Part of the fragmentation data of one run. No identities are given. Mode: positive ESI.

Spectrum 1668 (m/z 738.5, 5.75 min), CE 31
Ion m/z	Intensity
288.8	100
721.2	73
505.0	38
361.0	35
433.0	35
720.5	23
577.0	20
649.1	13
503.9	8
432.1	7
648.4	6
360.3	6
576.1	5
431.4	4

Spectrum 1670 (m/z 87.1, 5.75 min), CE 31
Ion m/z	Intensity
55.1	100
69.1	65
57.2	9

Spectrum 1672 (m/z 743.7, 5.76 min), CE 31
Ion m/z	Intensity
725.0	100
726.0	33
671.6	29
710.4	29
653.4	25
435.4	23
433.0	18
700.6	17
707.6	17
289.3	16
363.4	16
718.6	13
711.3	13
600.9	12
577.4	12
413.3	11
712.6	11
508.4	10

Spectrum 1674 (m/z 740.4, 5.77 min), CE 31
Ion m/z	Intensity
721.1	100
289.0	51
722.1	46
504.9	33
433.0	24
360.9	22
648.9	15
290.0	14
577.2	14
288.4	13
432.2	13
720.4	12
434.1	9
576.3	9
506.1	8
578.2	7
362.0	6
650.1	6

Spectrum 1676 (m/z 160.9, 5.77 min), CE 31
Ion m/z	Intensity
129.0	100
143.2	11
128.0	7
144.2	4
117.1	4
119.1	4
133.1	3

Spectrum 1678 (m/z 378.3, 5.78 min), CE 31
Ion m/z	Intensity
347.2	100
361.3	73
359.2	68
345.2	58
331.3	43
346.1	38
294.2	37
333.2	27
319.0	22
360.3	21
335.2	20
311.4	20
265.2	19
321.1	18
320.4	17
341.4	16
323.3	16
283.1	16

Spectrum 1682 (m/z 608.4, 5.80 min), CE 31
Ion m/z	Intensity
591.2	100
590.3	17
559.4	9
589.2	4
575.4	3

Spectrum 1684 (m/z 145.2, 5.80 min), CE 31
Ion m/z	Intensity
85.1	100
127.1	49
86.2	6
103.1	5

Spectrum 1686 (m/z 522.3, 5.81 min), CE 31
Ion m/z	Intensity
505.0	100
288.9	37
360.9	12
216.6	11
504.2	10
433.0	9
522.7	9
503.4	9
489.2	7
288.3	7

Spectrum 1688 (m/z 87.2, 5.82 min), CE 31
Ion m/z	Intensity
55.1	100
69.2	59
57.2	8

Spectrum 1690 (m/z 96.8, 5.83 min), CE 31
Ion m/z	Intensity
69.0	100
55.2	100
79.1	70

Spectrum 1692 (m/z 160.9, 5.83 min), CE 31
Ion m/z	Intensity
129.0	100
143.1	4

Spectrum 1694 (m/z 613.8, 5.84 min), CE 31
Ion m/z	Intensity
357.2	100
355.1	72
594.9	38
356.1	32
267.1	22
595.6	19
580.2	18
295.3	16
596.6	13
281.1	12
373.0	12
613.7	11
581.5	11
578.9	10
580.8	10
582.4	8
268.9	8
415.2	6

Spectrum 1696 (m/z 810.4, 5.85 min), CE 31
Ion m/z	Intensity
289.1	100
793.1	92
360.9	63
433.0	63
552.3	54
505.1	39
749.6	30
288.4	30
551.2	29
649.0	27
504.2	25
576.4	19
577.2	19
648.3	17
792.4	15
750.5	14
720.6	13
749.0	11

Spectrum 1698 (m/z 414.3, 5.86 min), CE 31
Ion m/z	Intensity
301.2	100
371.3	74
295.3	44
381.2	36
369.2	35
395.3	24
385.1	21
389.4	17
396.3	17
387.3	15
302.1	12
367.1	12
397.3	10
321.3	9
382.3	8
354.0	8
357.1	8
354.9	8

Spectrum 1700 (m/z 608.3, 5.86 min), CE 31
Ion m/z	Intensity
591.1	100
589.7	10
559.5	9
575.2	7

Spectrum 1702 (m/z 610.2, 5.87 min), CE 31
Ion m/z	Intensity
592.2	100
591.4	55
327.4	28
355.1	10
560.5	5
590.6	4
577.4	4
593.2	4

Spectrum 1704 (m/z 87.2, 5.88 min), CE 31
Ion m/z	Intensity
55.1	100
69.2	65
57.1	12

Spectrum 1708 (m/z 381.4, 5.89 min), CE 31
Ion m/z	Intensity
348.4	100
349.4	85
363.2	81
339.1	45
193.3	40
367.7	28
345.5	26
227.8	26
239.4	25
133.3	25
351.2	25
340.3	23
280.6	20
165.0	19
265.5	17
210.9	17
338.5	16
366.1	16

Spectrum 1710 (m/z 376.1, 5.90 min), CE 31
Ion m/z	Intensity
359.0	100

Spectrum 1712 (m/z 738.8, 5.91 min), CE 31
Ion m/z	Intensity
695.4	100
721.1	60
289.0	23
432.9	23
696.4	17
576.9	16
719.7	16
361.0	14
707.5	13
597.5	12
705.5	11
677.1	11
473.2	10
288.3	9
649.2	9
701.5	9
674.2	9
679.3	9

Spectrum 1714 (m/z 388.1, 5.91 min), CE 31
Ion m/z	Intensity
371.2	100
359.0	74
355.2	49
296.3	37
369.3	32
327.2	25
356.1	24
370.3	20
388.3	17
341.4	17
339.2	17
326.6	15
360.4	15
376.9	15
353.3	13
329.0	12
358.1	11
343.2	10

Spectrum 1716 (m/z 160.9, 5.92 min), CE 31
Ion m/z	Intensity
129.1	100
128.3	5
143.1	4

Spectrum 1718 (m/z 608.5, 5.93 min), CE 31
Ion m/z	Intensity
591.1	100
559.3	9
575.3	3

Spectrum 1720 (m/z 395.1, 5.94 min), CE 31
Ion m/z	Intensity
153.1	100
363.2	59
377.4	48
264.9	45
362.2	29
395.3	28
309.3	24
364.3	24
152.3	24
367.0	22
263.8	18
378.3	18
322.4	16
335.1	16
350.3	16
393.4	14
310.3	14
365.6	13

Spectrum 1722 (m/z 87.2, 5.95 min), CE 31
Ion m/z	Intensity
55.2	100
69.2	65
57.1	15
59.2	3

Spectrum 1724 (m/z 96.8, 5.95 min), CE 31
Ion m/z	Intensity
55.2	100
79.2	75
69.1	58
97.0	18

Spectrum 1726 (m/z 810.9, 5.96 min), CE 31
Ion m/z	Intensity
417.3	100

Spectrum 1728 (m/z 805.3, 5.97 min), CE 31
Ion m/z	Intensity
786.8	100
665.9	72
803.7	64
759.1	61
785.3	60
635.9	55
744.9	54
761.1	53
730.4	53
772.1	51
698.7	47
758.2	47
641.3	44
563.2	41
673.1	37
651.3	36
522.0	35
693.0	35

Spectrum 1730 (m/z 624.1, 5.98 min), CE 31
Ion m/z	Intensity
426.3	100
427.2	31
370.3	19
425.7	6
371.1	6
314.1	5
587.2	4

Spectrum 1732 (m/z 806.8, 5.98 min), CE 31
Ion m/z	Intensity
608.2	100
659.8	66
762.5	61
661.1	61
788.4	59
784.5	59
761.1	53
645.1	43
609.9	40
608.8	39
644.3	36
789.4	36
626.5	34
682.0	34
783.5	32
526.4	31
411.0	31
650.6	27

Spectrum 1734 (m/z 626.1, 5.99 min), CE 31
Ion m/z	Intensity
428.2	100
427.3	80
426.5	15
372.4	11
371.7	10
371.0	10
429.4	4
316.1	3

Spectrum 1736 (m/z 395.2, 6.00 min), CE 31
Ion m/z	Intensity
153.1	100
264.9	31
264.0	4

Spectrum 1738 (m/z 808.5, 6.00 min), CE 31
Ion m/z	Intensity
652.9	100
610.0	74
764.6	70
775.4	61
654.9	59
791.8	58
666.9	55
650.6	50
790.4	49
786.3	40
611.1	39
784.0	39
760.9	38
761.9	37
762.8	37
788.1	36
662.1	36
525.3	35

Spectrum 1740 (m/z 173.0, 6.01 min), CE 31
Ion m/z	Intensity
141.1	100

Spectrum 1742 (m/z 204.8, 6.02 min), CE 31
Ion m/z	Intensity
161.0	100
187.1	30
179.0	21
173.0	15
186.1	10
169.9	8
160.0	7
172.0	4
84.2	4
157.8	4
176.4	3
188.0	3

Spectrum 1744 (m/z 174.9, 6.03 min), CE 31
Ion m/z	Intensity
143.0	100

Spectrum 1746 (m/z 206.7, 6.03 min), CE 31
Ion m/z	Intensity
174.0	100
191.1	27
179.1	25
189.1	23
188.1	22
175.1	18
163.1	15
161.1	11
177.0	11
151.1	11
162.1	9
178.1	8
165.1	5
192.1	5
149.1	5
171.1	4
160.0	4
150.3	4

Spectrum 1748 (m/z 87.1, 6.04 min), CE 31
Ion m/z	Intensity
55.1	100
69.1	63
57.2	7

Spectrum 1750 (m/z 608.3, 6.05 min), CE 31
Ion m/z	Intensity
591.2	100
590.2	18
589.1	15
559.4	10
573.6	4

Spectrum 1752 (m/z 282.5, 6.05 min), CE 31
Ion m/z	Intensity
265.1	100
251.0	49
250.0	41
264.2	29
237.1	26
239.1	26
153.2	21
236.1	19
223.3	19
247.3	13
225.1	12
267.0	12
238.1	10
263.2	10
181.4	8
196.3	8
268.1	8
255.1	8

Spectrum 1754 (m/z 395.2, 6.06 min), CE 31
Ion m/z	Intensity
153.1	100
264.9	27
264.1	11
152.2	7

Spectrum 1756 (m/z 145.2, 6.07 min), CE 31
Ion m/z	Intensity
85.1	100
127.1	44
101.1	9
86.2	6
103.1	6

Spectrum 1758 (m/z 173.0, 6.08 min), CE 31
Ion m/z	Intensity
141.0	100

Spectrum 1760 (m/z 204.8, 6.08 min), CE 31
Ion m/z	Intensity
161.0	100
187.1	90
186.0	45
170.1	26
179.1	17
173.0	15
160.1	12
172.0	12
169.2	10
159.0	7
188.0	6
84.1	5
154.1	5
177.0	5
145.1	4
158.1	4
149.2	4
163.0	4

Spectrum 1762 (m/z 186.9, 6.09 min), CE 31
Ion m/z	Intensity
169.0	100
155.1	90
129.2	45
168.1	35
111.1	20
153.9	19
123.2	19
170.1	17
141.0	14
143.1	12
127.1	12
126.2	10
151.2	10
159.1	8
140.1	7
142.0	7
110.1	7
144.1	6

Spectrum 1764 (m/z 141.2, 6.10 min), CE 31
Ion m/z	Intensity
109.0	100
84.1	72
97.0	38
85.1	25
127.0	24
141.1	6
123.1	4
58.2	4

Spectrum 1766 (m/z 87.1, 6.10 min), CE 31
Ion m/z	Intensity
55.1	100
69.1	40
57.2	8

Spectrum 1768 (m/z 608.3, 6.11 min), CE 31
Ion m/z	Intensity
591.2	100
590.2	49
589.4	10
559.5	8
558.6	4
573.4	4

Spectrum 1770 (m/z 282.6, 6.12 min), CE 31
Ion m/z	Intensity
265.2	100
251.1	61
264.4	51
250.1	34
237.0	27
239.1	24
247.2	24
153.1	18
223.1	16
236.1	15
177.1	12
254.0	11
255.0	11
237.9	10
266.1	10
211.2	10
222.3	9
181.2	9

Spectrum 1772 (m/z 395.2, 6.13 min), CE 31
Ion m/z	Intensity
153.1	100
362.2	82
349.1	57
380.1	43
264.8	42
363.2	40
376.4	31
152.1	28
263.7	26
395.4	19
377.4	17
334.8	16
379.4	15
335.6	15
348.3	15
322.8	14
361.6	14
309.3	12

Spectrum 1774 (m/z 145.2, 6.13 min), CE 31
Ion m/z	Intensity
85.1	100
127.1	47
86.2	7
101.0	6
103.1	5

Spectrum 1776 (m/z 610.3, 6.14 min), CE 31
Ion m/z	Intensity
592.3	100
591.5	49
593.3	9
324.3	8
574.5	6
323.3	6
560.5	6
355.0	6
577.3	5
590.6	3
325.4	3

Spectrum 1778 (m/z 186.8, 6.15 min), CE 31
Ion m/z	Intensity
169.1	100
155.1	78
168.2	39
129.1	38
154.1	23
111.2	17
143.0	17
170.1	15
123.1	13
151.1	12
159.1	11
126.1	10
140.3	10
127.3	10
141.1	9
110.3	8
139.5	8
158.0	7

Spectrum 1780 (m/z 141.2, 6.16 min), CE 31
Ion m/z	Intensity
109.1	100
84.1	80
127.0	22
85.1	22
97.0	20
141.1	6
58.1	4
123.1	4

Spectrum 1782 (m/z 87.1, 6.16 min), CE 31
Ion m/z	Intensity
55.1	100
69.2	55
57.1	7

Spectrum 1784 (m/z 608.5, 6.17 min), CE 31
Ion m/z	Intensity
591.3	100
590.4	50
573.5	10
559.6	8
589.3	6
558.8	5
575.4	4
311.4	4

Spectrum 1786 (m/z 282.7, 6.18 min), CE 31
Ion m/z	Intensity
265.1	100
153.1	79
251.1	51
264.3	41
250.0	28
237.0	21
247.1	19
223.0	15
239.1	14
255.1	13
236.1	11
267.0	11
266.1	10
254.0	9
211.1	9
253.0	8
238.0	8
219.1	7

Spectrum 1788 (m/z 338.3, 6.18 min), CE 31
Ion m/z	Intensity
321.3	100
303.3	66
254.2	7
149.2	7
268.2	7
306.0	7
240.3	7
212.2	6
226.3	6
282.3	5
163.2	5
123.1	5
322.3	4
135.2	4
198.3	4
184.1	4
177.1	4
251.2	4

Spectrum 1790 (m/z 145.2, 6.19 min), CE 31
Ion m/z	Intensity
85.1	100
127.1	44
86.1	6
103.2	5
101.1	4

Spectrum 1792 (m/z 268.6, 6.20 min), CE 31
Ion m/z	Intensity
251.1	100
236.1	99
223.0	96
237.1	84
250.1	58
225.0	55
222.2	37
241.2	27
233.2	25
253.3	25
209.3	24
224.0	21
206.0	21
182.1	19
240.3	19
136.2	16
226.0	16
239.0	15

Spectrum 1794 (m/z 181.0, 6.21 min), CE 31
Ion m/z	Intensity
149.0	100
134.1	80
133.2	60
163.1	29
135.1	23
138.2	19
116.1	16
164.1	9
150.9	8
162.1	8
152.2	5
153.2	4
132.1	4
137.1	3

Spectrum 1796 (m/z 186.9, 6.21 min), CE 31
Ion m/z	Intensity
169.1	100
155.1	83
168.2	51
129.1	51
154.1	27
123.2	22
111.2	20
170.2	19
151.0	16
140.1	15
159.0	12
110.2	10
141.1	10
127.1	10
126.2	10
143.1	10
144.1	9
157.1	7

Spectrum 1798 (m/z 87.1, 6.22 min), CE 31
Ion m/z	Intensity
55.1	100
69.2	58
57.1	13

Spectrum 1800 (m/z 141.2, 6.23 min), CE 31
Ion m/z	Intensity
109.1	100
84.1	45
127.0	23
85.1	12
97.0	10
141.0	4
123.2	4

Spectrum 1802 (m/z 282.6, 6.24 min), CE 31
Ion m/z	Intensity
265.1	100
251.1	58
264.1	50
249.9	39
237.1	32
239.0	25
247.2	25
253.1	24
223.1	21
153.1	18
254.0	18
255.0	17
266.0	13
209.0	12
236.1	12
233.0	11
207.2	10
219.0	10

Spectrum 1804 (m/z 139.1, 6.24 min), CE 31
Ion m/z	Intensity
121.1	100
107.1	62
139.1	11
125.1	10

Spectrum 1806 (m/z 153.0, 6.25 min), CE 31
Ion m/z	Intensity
121.1	100
139.0	19
135.0	8

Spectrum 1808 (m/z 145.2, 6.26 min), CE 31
Ion m/z	Intensity
85.1	100
127.1	47
86.1	5
103.1	4

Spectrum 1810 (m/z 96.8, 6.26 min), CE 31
Ion m/z	Intensity
55.1	100
69.1	90
79.1	25

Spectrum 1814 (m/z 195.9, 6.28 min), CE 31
Ion m/z	Intensity
164.0	100

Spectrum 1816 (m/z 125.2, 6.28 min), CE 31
Ion m/z	Intensity
107.0	100
93.1	12
125.0	9

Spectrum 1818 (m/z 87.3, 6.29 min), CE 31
Ion m/z	Intensity
69.2	100
55.2	39
57.2	4

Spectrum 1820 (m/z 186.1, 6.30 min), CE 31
Ion m/z	Intensity
110.1	100
167.1	63
154.0	42
168.1	39
169.0	35
126.1	15
153.3	14
140.1	12
157.1	12
139.1	9
111.2	8
158.1	7
170.0	7
143.1	6
155.0	5
123.2	5
141.1	4
149.1	4

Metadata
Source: Rattus norvegicus
Acquired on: Thermo Q Exactive Orbitrap
Sample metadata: material: brain tissue; method: positive mode, reversed phase C18-PFP; chromatography: Reversed phase; ACE Excel 2 C18-PFP (100 x 2.1mm, 2um)
Study: Cocaine administration and withdrawal
Repository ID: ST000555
